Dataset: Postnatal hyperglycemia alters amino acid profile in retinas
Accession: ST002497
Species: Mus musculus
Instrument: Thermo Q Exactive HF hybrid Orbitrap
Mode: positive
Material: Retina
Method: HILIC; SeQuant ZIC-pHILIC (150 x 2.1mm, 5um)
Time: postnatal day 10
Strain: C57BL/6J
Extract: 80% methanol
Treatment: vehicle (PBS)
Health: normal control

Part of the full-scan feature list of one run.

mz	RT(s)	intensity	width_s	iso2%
100.5285	656	2.1e5	26	-
78.2665	656	1.7e5	24	-
656.3553	658	4.3e5	7	-
416.1975	658	3.8e5	10	-
394.2155	658	3.1e5	12	-
353.4232	658	2.5e5	21	-
102.1281	658	2.2e5	37	-
88.3557	658	1.9e5	24	-
78.2659	658	1.4e5	13	-
332.5614	659	4.0e5	14	-
72.0560	661	4.4e5	20	-
904.7695	661	3.0e5	25	-
279.2485	661	2.2e5	27	-
461.6193	662	2.2e5	12	-
69.8119	662	1.9e5	21	-
115.0504	663	3.8e5	23	-
226.1918	663	2.6e5	26	-
100.5295	663	1.6e5	30	-
90.0919	665	3.9e5	21	-
186.9352	665	1.9e5	21	-
90.0401	666	3.7e5	16	-
133.8400	666	2.3e5	8	-
139.0178	667	2.1e5	11	-
361.1645	667	1.4e5	8	-
465.0986	670	2.2e5	13	-
231.0987	670	1.4e5	13	-
177.0392	671	3.3e5	10	-
222.7988	671	1.9e5	23	-
157.0740	673	2.1e5	26	-
190.1182	673	1.8e5	10	-
174.0870	673	1.1e5	26	-
232.0909	673	7.5e4	6	-
218.1324	674	2.1e5	14	-
113.1076	674	1.4e5	21	-
251.0691	674	1.4e5	14	-
427.0676	674	1.3e5	7	-
353.4238	674	1.1e5	35	-
444.0946	674	7.9e4	10	-
88.3554	674	7.7e4	25	-
118.0794	675	2.1e5	18	-
95.0608	675	1.8e5	9	-
552.0825	675	1.4e5	10	-
164.0843	675	1.3e5	12	-
473.1191	675	1.1e5	8	-
74.0607	675	8.0e4	30	-
367.1494	677	2.0e5	20	-
233.0764	677	9.6e4	9	-
110.0483	679	1.8e5	10	-
146.1241	679	1.2e5	10	-
876.1095	679	1.2e5	13	-
273.0178	679	1.1e5	21	-
643.1065	680	3.6e5	10	-
286.1502	680	3.3e5	15	-
252.0354	680	3.3e5	15	-
610.0857	680	2.8e5	13	-
295.0260	680	1.9e5	10	-
395.0731	680	1.8e5	18	-
146.5841	680	1.5e5	20	-
735.0990	680	1.2e5	16	-
128.0439	680	1.1e5	15	-
487.0660	680	1.1e5	14	-
356.1558	680	9.4e4	11	-
454.0938	680	8.3e4	7	-
198.0886	680	8.0e4	10	-
125.6321	680	7.7e4	10	-
860.1140	680	6.9e4	10	-
558.1193	680	5.4e4	15	-
751.0952	682	4.1e5	12	-
84.0587	682	3.9e5	19	-
147.0945	682	3.4e5	20	-
92.0170	682	2.8e5	16	-
360.0558	682	2.1e5	13	-
433.1051	682	2.1e5	15	-
147.1116	682	1.7e5	16	-
146.8605	682	1.7e5	15	-
110.0479	682	1.7e5	16	-
768.1204	682	1.3e5	13	-
237.0369	682	1.3e5	16	-
127.9915	682	1.2e5	13	-
125.8510	682	1.1e5	10	-
125.9199	682	1.1e5	19	-
167.0870	682	1.0e5	14	-
186.9360	682	9.8e4	16	-
126.0397	682	8.4e4	19	-
304.1611	682	8.1e4	15	-
187.0379	682	7.8e4	12	-
111.0267	682	5.8e4	12	-
160.1076	684	4.3e5	16	-
397.1050	684	3.9e5	13	-
398.0326	684	2.8e5	19	-
129.9690	684	2.4e5	18	-
250.9661	684	2.1e5	9	-
772.1495	684	2.1e5	13	-
125.0712	684	1.1e5	35	-
147.5677	684	1.1e5	21	-
110.0069	684	1.0e5	10	-
146.0603	684	9.6e4	13	-
628.3165	684	8.7e4	30	-
338.3411	684	7.6e4	30	-
112.0396	684	7.1e4	22	-
